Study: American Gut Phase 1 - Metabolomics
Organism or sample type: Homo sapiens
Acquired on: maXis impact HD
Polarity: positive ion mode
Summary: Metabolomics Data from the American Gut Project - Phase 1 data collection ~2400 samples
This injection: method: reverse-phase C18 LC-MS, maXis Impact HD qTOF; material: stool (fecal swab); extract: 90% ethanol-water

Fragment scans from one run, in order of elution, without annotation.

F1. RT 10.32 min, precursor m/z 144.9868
m/z	norm. int.
103.9529	37
104.0465	35
121.9664	999
131.9599	338
132.9616	29
144.9838	335

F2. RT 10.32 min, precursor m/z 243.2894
m/z	norm. int.
85.1006	688
148.0076	179
175.0316	264
191.0867	226
203.0934	245
210.1188	207
243.2860	999

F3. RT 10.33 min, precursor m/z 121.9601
m/z	norm. int.
121.9656	999
122.0891	236

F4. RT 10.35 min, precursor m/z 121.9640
m/z	norm. int.
121.9663	999
122.0942	512

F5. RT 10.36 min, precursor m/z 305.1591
m/z	norm. int.
91.0552	126
105.1135	58
141.8561	49
147.0153	65
168.0367	139
170.0285	128
188.0900	52
190.0177	186
191.0143	34
201.1242	34
212.2400	72
218.8713	54
258.0106	135
305.1563	999

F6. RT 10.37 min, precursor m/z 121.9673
m/z	norm. int.
105.0696	163
106.0626	197
120.0628	145
121.9639	999

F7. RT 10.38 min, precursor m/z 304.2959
m/z	norm. int.
87.9753	842
91.0531	411
104.0094	431
151.0079	313
155.9653	921
167.0513	784
168.0338	999
168.9603	646
190.0093	548
212.2369	725
213.2408	627
246.1023	784
302.2679	685

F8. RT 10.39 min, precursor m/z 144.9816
m/z	norm. int.
121.9657	999
122.9704	27
131.9615	388
144.9809	306

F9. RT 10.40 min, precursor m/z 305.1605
m/z	norm. int.
91.0537	114
104.0099	69
147.0135	50
151.0117	57
169.0312	30
177.1021	52
190.0208	32
212.2465	159
230.0575	37
269.0690	50
272.0615	48
289.0151	39
303.1276	30
303.3137	30
305.1573	999

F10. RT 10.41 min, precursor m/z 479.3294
m/z	norm. int.
98.9704	852
105.0662	823
124.9415	735
158.9634	558
226.9502	911
232.9616	735
267.1554	705
276.0450	588
283.1757	617
311.1241	588
312.1364	500
335.1391	764
343.2210	999
373.9850	646
477.3309	676

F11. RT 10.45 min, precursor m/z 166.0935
m/z	norm. int.
81.0426	51
84.0476	81
108.0445	70
123.0762	57
124.0874	999
125.0764	158
147.0901	40
148.0879	83
149.1059	51
150.1064	57

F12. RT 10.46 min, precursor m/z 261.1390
m/z	norm. int.
126.0269	723
139.1261	999
143.1041	586
173.9883	689
179.0140	827
